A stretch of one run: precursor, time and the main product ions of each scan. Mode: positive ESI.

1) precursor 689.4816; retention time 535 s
521.3389:29 551.5057:47 564.3686:28 689.4789:999

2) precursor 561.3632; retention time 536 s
133.0867:8 146.0285:5 177.0835:5 310.3098:7 311.2932:115 312.2976:35 313.2982:6 421.2372:5 559.5289:7 561.3614:999

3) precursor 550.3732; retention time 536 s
95.0803:55 133.0833:84 134.0849:99 166.0946:73 221.1403:57 311.2959:999 312.2932:208 322.1618:73 381.2985:100 485.3193:70

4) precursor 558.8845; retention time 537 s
146.0270:82 177.1101:99 188.0996:62 276.1487:59 311.2939:999 312.2984:175 377.2121:54 382.3050:53 435.0638:46 551.7040:52

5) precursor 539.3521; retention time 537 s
133.0820:72 134.0885:98 253.0541:64 282.2732:90 311.2962:999 312.3053:169 395.3150:58 536.6022:78 537.6093:136 539.3453:611

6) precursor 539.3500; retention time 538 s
177.1098:7 282.2818:11 311.2936:125 312.2996:34 313.3023:6 377.2142:6 536.6121:13 537.6229:15 539.3482:999

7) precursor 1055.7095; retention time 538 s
133.0845:44 280.8747:44 313.3074:45 336.9341:45 381.2978:58 488.7743:50 1055.7084:999

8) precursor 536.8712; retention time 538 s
133.0826:55 165.1625:29 188.1062:44 268.2726:38 281.2979:39 311.2934:999 312.2976:291 313.3075:61 399.3360:29 421.2598:35

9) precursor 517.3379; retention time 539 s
89.0597:113 123.1195:35 133.0864:77 146.0273:102 177.1119:63 311.2924:999 312.2990:239 381.3052:55 421.2477:34 517.3347:916

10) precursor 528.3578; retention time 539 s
131.0689:57 133.0865:107 177.1066:58 199.0948:52 247.2348:55 311.2952:999 312.2972:241 377.2191:88 413.2607:58 483.3647:56

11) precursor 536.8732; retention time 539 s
109.0964:49 123.1165:51 153.1280:51 169.0452:53 177.1169:44 236.1295:55 268.2611:56 311.2524:61 311.2927:999 312.2954:196

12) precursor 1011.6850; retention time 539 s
133.0897:55 311.2939:65 312.2903:53 342.7613:48 441.2416:51 467.6634:45 769.7781:49 1011.6736:999

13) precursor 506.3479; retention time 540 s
95.0852:62 109.1000:44 133.0832:62 184.8890:80 311.2931:999 312.2917:254 313.3043:53 333.1665:79 503.3083:58

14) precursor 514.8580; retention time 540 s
133.0901:55 169.0864:42 179.1806:30 193.0531:29 210.1174:35 311.2951:999 312.2946:171 313.3050:50 482.2653:31 513.2737:29

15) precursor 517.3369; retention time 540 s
311.2940:50 312.2996:13 517.3348:999

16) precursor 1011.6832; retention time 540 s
158.9652:15 311.2958:43 312.2960:32 313.2943:18 390.7610:13 441.2619:15 563.7524:14 1011.6844:999

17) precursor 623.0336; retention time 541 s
393.9727:173 413.9772:109 415.9731:147 455.9892:169 475.9924:205 477.9893:315 540.0051:971 541.0054:83 558.0144:240 623.0328:999

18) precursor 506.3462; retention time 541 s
85.1052:21 95.0867:43 133.0884:43 139.1370:23 177.1079:42 311.2953:999 312.2993:234 333.1844:25 377.2107:37 481.2596:26

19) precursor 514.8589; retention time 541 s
109.1034:33 111.1156:37 133.0872:34 134.0869:43 177.1117:26 213.0806:27 267.2694:33 311.2939:999 312.3002:242 333.1833:42

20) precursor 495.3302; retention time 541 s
87.0424:23 89.0608:52 109.1041:22 133.0843:64 177.1160:56 311.2959:999 312.2965:170 323.1693:25 336.8607:24 495.3253:233

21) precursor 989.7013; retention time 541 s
133.0879:226 134.0955:66 177.1150:74 266.1725:51 282.9687:53 311.2932:999 312.2970:242 313.3007:51 443.3825:63 657.8304:52

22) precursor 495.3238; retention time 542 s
133.0857:20 134.0855:10 177.1142:10 220.2726:6 242.8468:7 283.1769:8 311.2943:184 312.2947:45 313.3049:8 495.3214:999

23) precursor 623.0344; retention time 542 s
393.9724:152 413.9791:107 415.9771:130 455.9965:87 475.9940:73 477.9915:294 540.0070:836 541.0081:61 558.0179:252 623.0333:999

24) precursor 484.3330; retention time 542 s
95.0846:94 97.1003:62 99.1174:38 109.1032:37 166.0936:43 311.2944:999 312.2966:455 377.2182:57 465.2658:36

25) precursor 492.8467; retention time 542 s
89.0576:41 95.0855:88 167.9898:38 176.0618:37 178.0096:37 267.2775:39 311.2959:999 312.3005:65 350.1632:37 481.2554:63

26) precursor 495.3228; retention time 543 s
311.2935:41 312.2973:9 495.3217:999

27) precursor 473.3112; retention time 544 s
97.1007:32 131.0691:34 133.0855:76 146.0268:32 177.1092:46 184.8875:36 267.2674:33 311.2935:999 312.2974:176 473.3145:203

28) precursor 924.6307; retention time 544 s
311.2916:12 312.3013:21 922.0032:35 923.0144:26 924.6287:999

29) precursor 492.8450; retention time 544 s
110.1067:73 123.1190:74 133.0857:122 242.8473:108 252.8792:158 297.2730:76 311.2959:999 312.2982:330 333.2108:86 400.2850:79

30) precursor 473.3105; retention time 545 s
109.1004:8 124.0796:8 133.0820:12 146.0266:21 311.2943:120 312.2959:44 352.9998:6 438.1270:7 470.3565:11 473.3096:999

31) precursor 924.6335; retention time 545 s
922.0093:9 924.6309:999

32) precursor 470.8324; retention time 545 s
95.0832:97 128.9516:123 155.1808:100 221.0286:108 311.2940:999 312.2984:123

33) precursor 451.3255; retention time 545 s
89.0576:87 110.1080:37 133.0491:49 133.0900:56 177.1148:54 258.9831:42 267.2645:81 311.2957:999 312.2975:125

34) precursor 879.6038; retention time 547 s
879.6009:999

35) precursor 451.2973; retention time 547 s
311.2914:85 451.2951:999

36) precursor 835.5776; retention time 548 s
311.2956:7 835.5744:999

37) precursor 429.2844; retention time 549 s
107.0833:462 177.1075:358 184.8979:364 198.0255:395 311.2932:530 429.2789:999

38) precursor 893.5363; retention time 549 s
213.1339:24 835.5747:999 836.5745:402 837.5842:78 838.5869:78 893.5306:218

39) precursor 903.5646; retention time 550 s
311.2948:175 835.2703:25 835.5763:999 836.5790:455 837.5841:170

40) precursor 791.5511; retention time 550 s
312.2997:6 791.5482:999

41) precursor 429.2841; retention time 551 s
147.1125:999 155.9576:880

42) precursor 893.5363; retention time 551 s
174.0542:52 478.7059:43 789.5193:68 835.5761:999 836.5762:521 837.5822:135 893.5413:153

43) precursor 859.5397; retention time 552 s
132.0989:27 282.0547:29 342.7668:28 432.0309:29 791.5478:999 792.5507:535 793.4777:25 793.5536:105 794.5589:27

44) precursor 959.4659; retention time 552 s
349.8825:33 791.5525:999 792.5528:436 793.5486:109

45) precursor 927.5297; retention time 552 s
186.9083:31 310.8509:33 791.5479:999 792.5521:356 793.5558:55 793.6025:43 794.5665:46 925.6343:38 925.7245:130

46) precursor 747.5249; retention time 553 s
747.5224:999

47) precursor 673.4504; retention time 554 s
324.9073:71 339.2209:78 342.7680:55 673.4498:999

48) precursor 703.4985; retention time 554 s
703.3893:7 703.4964:999

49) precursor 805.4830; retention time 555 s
747.5189:999 748.5219:380 749.5270:102 805.4746:67

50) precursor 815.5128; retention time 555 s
311.2943:237 313.3019:78 503.2465:149 703.4850:71 747.5235:999 748.4555:58 748.5208:424 749.5320:133 750.5446:51

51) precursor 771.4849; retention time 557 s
87.0377:45 311.2949:135 355.3250:43 355.3617:44 703.4961:999 704.4984:431 705.5036:137 706.5363:60

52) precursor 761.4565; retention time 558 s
184.0766:81 192.9716:51 337.1713:72 703.4946:999 704.4958:380 706.5032:54

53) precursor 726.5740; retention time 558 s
177.1131:56 239.2332:68 271.1133:60 272.1560:59 311.2938:547 423.3240:58 659.4761:999 660.4747:290 661.4869:89 726.5724:55

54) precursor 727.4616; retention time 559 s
120.9642:93 133.0907:57 311.2905:178 312.3022:60 329.1198:52 563.5101:57 659.4749:999 660.4651:323 661.4955:146 662.4985:62

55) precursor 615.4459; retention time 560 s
615.4443:999 615.9083:7

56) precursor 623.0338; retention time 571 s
393.9690:198 413.9746:142 415.9732:144 455.9868:167 475.9933:235 477.9894:412 540.0067:999 541.0053:129 558.0162:280 623.0321:880

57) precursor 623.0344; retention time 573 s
351.9606:109 393.9718:174 413.9814:100 415.9731:170 455.9876:261 475.9933:198 477.9890:373 540.0058:938 558.0161:327 623.0328:999

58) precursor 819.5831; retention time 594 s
421.2272:40 720.2804:38 819.5801:999

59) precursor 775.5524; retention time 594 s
208.8823:53 355.0626:62 441.2945:62 468.1408:61 563.3695:59 775.5490:999

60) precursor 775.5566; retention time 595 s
337.1223:14 773.0826:15 773.4380:16 775.5539:999

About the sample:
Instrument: maXis
Setting: bioreactor
Treatment: Cholic acid
Time: 0 h
Project: Bile Acid Bioreactor Samples
